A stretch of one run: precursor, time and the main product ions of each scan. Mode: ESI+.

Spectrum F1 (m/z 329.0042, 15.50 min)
strong (>30%): 174.987 285.277 325.291
medium (5-30%): 176.984 183.097 208.941 244.792 246.938 250.997 282.276 285.820 286.280 311.312 326.293

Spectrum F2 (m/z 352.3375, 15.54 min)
strong (>30%): 141.104 159.977 172.858 190.869 199.183 212.908 215.185 217.193 219.974 220.970 227.197 234.965 249.857 296.195

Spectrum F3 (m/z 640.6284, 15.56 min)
strong (>30%): 311.310 329.321
medium (5-30%): 119.029 133.044 149.040 157.134 203.179 227.214 241.230 312.313 313.291 330.322 405.321 640.634

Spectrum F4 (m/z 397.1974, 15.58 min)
strong (>30%): 184.014 310.157 311.162 313.165
medium (5-30%): 141.953 169.998 195.120 198.030 266.167 315.159 319.171 335.191 336.174 337.178

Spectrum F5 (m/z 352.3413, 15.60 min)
strong (>30%): 157.137 189.958 190.867 199.183 227.197
medium (5-30%): 173.861 177.005 199.959 200.865 217.953 227.061 241.231 279.092 336.194

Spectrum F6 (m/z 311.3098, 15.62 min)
strong (>30%): 160.985 165.122 195.953 201.161 209.869 217.935 254.866 256.261 277.212 279.232
medium (5-30%): 149.127 221.185 224.830 285.863

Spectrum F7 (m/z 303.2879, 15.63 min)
strong (>30%): 127.875 128.867 148.931 154.997 158.927 158.967 163.145 168.863 172.859 176.927 190.869 200.864 203.911 212.947

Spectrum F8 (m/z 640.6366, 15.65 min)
strong (>30%): 311.312 329.322 371.313 640.634
medium (5-30%): 133.044 309.296 312.314 330.324 372.318 387.311 405.319 507.318 508.316 605.428

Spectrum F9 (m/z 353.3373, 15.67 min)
strong (>30%): 311.311 329.322
medium (5-30%): 127.087 143.120 157.136 171.152 199.183 213.199 227.215 241.230 269.265 309.297 312.316 330.323

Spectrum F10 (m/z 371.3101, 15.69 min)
strong (>30%): 129.049 150.931 155.982 169.997 177.986 192.957 202.953 228.032 239.936 254.910 258.946 266.997 271.859 368.388

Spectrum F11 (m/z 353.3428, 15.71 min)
strong (>30%): 126.126 141.954 143.121 157.059 170.968 172.856 206.961 217.956 219.955 219.973 227.197 230.948 244.902 337.197

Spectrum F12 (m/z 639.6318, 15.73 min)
strong (>30%): 639.631
medium (5-30%): 311.311 329.322 605.430
weak (<5%): 133.043 312.314 313.289 330.326 371.317 387.311 507.317 508.320 606.434 607.429

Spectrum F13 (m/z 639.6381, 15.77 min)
strong (>30%): 133.044 149.040 311.312 329.322 639.634
medium (5-30%): 119.029 127.087 161.129 241.233 295.280 312.313 330.325 331.324 606.432

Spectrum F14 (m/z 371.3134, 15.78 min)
strong (>30%): 142.001 169.997 177.988 178.998 184.009 192.957 204.839 208.831 215.974 222.030 225.848 235.832 267.101 368.385

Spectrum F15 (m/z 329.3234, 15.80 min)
strong (>30%): 174.988 227.196 244.793 247.238 255.868 284.291 285.276 326.295
medium (5-30%): 123.113 266.944 267.264 272.878 303.288 327.172

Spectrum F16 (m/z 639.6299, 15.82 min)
strong (>30%): 639.631
medium (5-30%): 311.310 329.323 606.428
weak (<5%): 149.042 312.314 330.325 371.314 387.311 403.338 507.317 508.320 605.430 607.431

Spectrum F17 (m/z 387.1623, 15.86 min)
strong (>30%): 129.050 149.018 167.029
medium (5-30%): 131.924 147.060 184.015 211.141 241.178 242.179 259.188 265.857 310.157 328.169 369.210

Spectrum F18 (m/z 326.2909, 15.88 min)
strong (>30%): 174.987 183.096 279.091 285.276
medium (5-30%): 176.983 242.795 244.794 260.808 262.803 267.267 270.885 286.279 289.198 326.293

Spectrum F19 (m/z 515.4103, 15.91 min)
strong (>30%): 174.947 215.974 240.078 309.151 387.162
medium (5-30%): 143.010 204.949 217.973 254.093 268.106 307.132 318.045 336.174 472.099

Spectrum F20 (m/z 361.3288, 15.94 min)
strong (>30%): 116.049 148.928 196.952 203.901 233.073 239.964 256.906 285.860 325.292 326.292 341.242 358.253 358.979
medium (5-30%): 241.964

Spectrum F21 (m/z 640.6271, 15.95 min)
strong (>30%): 133.044 311.311 312.312 329.322
medium (5-30%): 119.029 149.038 167.048 185.168 283.279 295.279 309.297 330.325 387.311 605.427

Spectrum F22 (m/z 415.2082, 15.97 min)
strong (>30%): 149.018 227.065 254.093 255.095 271.152 310.156 311.162 314.903 329.169 336.171 365.196 388.209 389.210 398.298

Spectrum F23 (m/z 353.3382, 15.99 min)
strong (>30%): 127.088 190.868 219.973
medium (5-30%): 129.104 143.120 171.152 172.856 173.857 191.994 201.987 227.195 242.981 252.868 267.075

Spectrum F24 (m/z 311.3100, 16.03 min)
strong (>30%): 137.958 151.997 161.092 164.869 165.943 166.996 170.864 186.873 191.067 202.868 213.896 218.974 256.262 256.826

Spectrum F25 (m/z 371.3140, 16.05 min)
strong (>30%): 121.059 129.049 154.976 155.981 160.941 169.997 174.944 177.988 202.953 212.045 245.058 249.991 253.994 368.386

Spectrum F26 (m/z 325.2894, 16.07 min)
strong (>30%): 190.833 190.929 201.044 206.944 208.938 279.090
medium (5-30%): 117.083 170.008 185.890 192.104 195.954 199.971 207.825 218.843

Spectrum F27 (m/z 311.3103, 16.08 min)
strong (>30%): 133.060 133.095 164.866 167.940 179.922 181.999 184.857 186.873 195.951 196.110 197.798 201.067 218.865 245.887

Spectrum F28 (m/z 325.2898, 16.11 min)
strong (>30%): 183.097 279.090 285.276 325.291
medium (5-30%): 151.142 174.987 205.103 208.937 242.798 245.799 289.199 307.211 309.205 311.310

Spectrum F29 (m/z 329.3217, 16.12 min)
strong (>30%): 111.037 121.058 169.971 183.978 190.929 207.028 210.875 233.833 246.937 248.941 251.044 251.980 254.865 290.095

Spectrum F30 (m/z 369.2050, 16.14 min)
strong (>30%): 130.957 165.086 177.987 182.901 184.014 185.008 192.956 202.952 210.832 212.045 215.973 240.076 265.087 266.089

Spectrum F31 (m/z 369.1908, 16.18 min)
strong (>30%): 129.050 198.029 212.044 215.973 226.062 227.125 240.077 253.996 254.091 257.947 268.109 310.156 355.066
medium (5-30%): 213.047

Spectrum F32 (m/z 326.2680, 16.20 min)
strong (>30%): 161.065 181.935 189.957 190.837 190.929 197.028 201.043 208.935 226.863 227.875 253.188 270.277 279.094 323.303

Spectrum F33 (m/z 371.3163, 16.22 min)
strong (>30%): 144.951 155.980 169.995 174.948 175.965 192.957 201.030 209.115 211.830 212.896 215.974 244.789 261.018 263.067

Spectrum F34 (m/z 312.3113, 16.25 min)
strong (>30%): 164.868 165.942 169.997 170.909 196.025 211.873 219.207 237.876 247.166 256.262
medium (5-30%): 113.957 168.116 214.870 230.926

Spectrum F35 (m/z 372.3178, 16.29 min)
strong (>30%): 141.953 155.981 184.014 207.978 212.047 227.124 236.830 249.795 253.994 254.092 286.010 291.814 310.830 311.833

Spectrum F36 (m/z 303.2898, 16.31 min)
strong (>30%): 115.048 126.870 148.929 156.861 170.862 172.856 190.868 194.935 200.863 204.932 215.876 222.950 227.194 284.286

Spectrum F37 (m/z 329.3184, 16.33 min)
strong (>30%): 163.874 164.824 167.110 181.094 190.928 196.910 222.101 228.895 230.845 230.861 245.892 255.230 267.838 270.277

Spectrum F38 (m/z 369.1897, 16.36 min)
strong (>30%): 107.080 109.976 129.047 173.991 195.952 198.029 199.965 202.952 225.053 233.873 251.180 253.086 257.948 267.100

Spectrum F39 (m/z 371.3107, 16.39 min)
strong (>30%): 215.973 226.061 227.123
medium (5-30%): 129.048 147.060 212.046 240.077 254.094 257.947 268.105 269.112 310.159 352.338 355.068

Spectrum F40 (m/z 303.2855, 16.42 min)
strong (>30%): 128.865 132.935 143.852 149.970 168.975 170.862 172.856 185.008 194.934 200.863 224.801 227.196 284.297
medium (5-30%): 222.899

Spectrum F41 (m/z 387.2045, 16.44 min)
strong (>30%): 129.049 149.018 241.177
medium (5-30%): 130.053 147.059 167.030 226.060 233.888 243.193 254.093 259.191 279.158 310.156 328.169

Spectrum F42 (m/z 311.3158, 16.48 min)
strong (>30%): 170.022 256.259
medium (5-30%): 135.039 157.971 162.985 173.957 178.003 187.002 213.968 228.863 240.130 249.881 270.964 275.960

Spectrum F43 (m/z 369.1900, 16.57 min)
strong (>30%): 129.048 212.045 215.972 226.061 227.124 240.077 345.219
medium (5-30%): 184.013 241.178 254.093 268.108 276.019 282.129 310.160

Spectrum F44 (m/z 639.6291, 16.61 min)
strong (>30%): 133.045 259.241 309.294 311.310 329.322 639.632
medium (5-30%): 119.029 135.023 203.177 241.230 312.315 313.293 330.324 508.317

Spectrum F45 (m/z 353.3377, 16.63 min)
strong (>30%): 311.311 329.321
medium (5-30%): 127.088 171.151 185.167 199.182 213.200 219.971 227.216 241.231 259.242 309.295 312.313 330.325

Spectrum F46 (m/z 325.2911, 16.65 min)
strong (>30%): 183.097 285.276 325.291
medium (5-30%): 127.088 174.988 208.941 267.266 279.091 282.274 283.821 289.202 303.286 307.281 311.311

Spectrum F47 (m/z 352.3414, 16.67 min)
strong (>30%): 123.991 169.134 171.151 172.857 186.928 202.997 210.006 219.973 227.199 278.342 279.088 279.808 319.994 336.193

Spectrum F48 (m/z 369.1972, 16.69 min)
strong (>30%): 129.049 226.061 227.124 240.077
medium (5-30%): 147.059 212.044 215.973 228.127 253.993 254.094 282.127 347.821 355.068 364.187

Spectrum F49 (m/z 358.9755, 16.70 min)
strong (>30%): 275.885 293.044 325.291 358.978
medium (5-30%): 219.971 242.982 267.264 274.870 283.869 319.842 321.817 326.295 332.325 355.977

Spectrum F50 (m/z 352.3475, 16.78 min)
strong (>30%): 123.109 127.087 155.101 172.977 185.959 190.869 209.978 217.958 219.972 227.200 242.232 252.870 252.944 291.849

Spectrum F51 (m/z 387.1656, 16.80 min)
strong (>30%): 149.018
medium (5-30%): 129.049 131.923 167.029 189.955 198.850 203.898 245.914 254.868 269.805 279.905 281.048 308.247 311.311

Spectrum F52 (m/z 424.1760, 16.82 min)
strong (>30%): 266.168 310.156 338.190 339.197 341.199 369.196 387.163 387.208 405.172
medium (5-30%): 133.044 149.040 295.190 351.838 382.153

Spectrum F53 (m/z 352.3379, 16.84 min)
strong (>30%): 127.089 141.104 147.992 172.858 190.869 207.205 213.200 219.970 221.968 224.065 226.028 227.198 252.872 336.197

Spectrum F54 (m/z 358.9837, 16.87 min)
strong (>30%): 291.046 293.042 295.038 325.291 355.979 358.979
medium (5-30%): 221.966 229.968 239.964 279.031 294.043 314.310 339.267 340.241

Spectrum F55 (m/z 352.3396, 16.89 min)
strong (>30%): 113.073 127.086 171.966 172.857 177.988 185.956 212.187 217.956 227.197 239.985 250.836 253.231 336.194 337.200

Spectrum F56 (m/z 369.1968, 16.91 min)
strong (>30%): 215.972 227.125 240.077 254.092
medium (5-30%): 129.050 226.061 228.127 241.082 267.101 268.109 282.124 327.208 328.167 345.218

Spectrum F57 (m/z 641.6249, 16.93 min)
strong (>30%): 639.630
medium (5-30%): 311.311 329.321 641.634
weak (<5%): 312.314 330.326 371.316 387.309 507.319 508.320 605.427 606.428

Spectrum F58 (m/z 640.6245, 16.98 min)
strong (>30%): 640.633
medium (5-30%): 311.310 329.322 507.320 605.427
weak (<5%): 133.044 312.313 330.325 371.315 372.319 387.311 405.322 508.316 606.429

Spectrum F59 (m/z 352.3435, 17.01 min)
strong (>30%): 127.088 139.085 143.120 145.098 149.128 169.016 185.889 193.029 199.973 219.972 227.197 239.216 242.986 295.191

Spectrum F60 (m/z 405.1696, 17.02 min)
strong (>30%): 240.078 310.155 328.169 346.178 369.194 387.206
medium (5-30%): 212.046 226.060 282.129 311.162 323.224 347.202 364.188 368.234

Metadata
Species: Aspergillus fumigatus
Mass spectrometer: impact II
Study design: Aspergillus fumigatus CBS144.89 was grown in three different media (AF6, YPD and EG:JM). The design compares metabolite profiles across media.
Medium: AF6
Strain: CBS144.89
Project: Aspergillus fumigatus CBS144.89 in different media
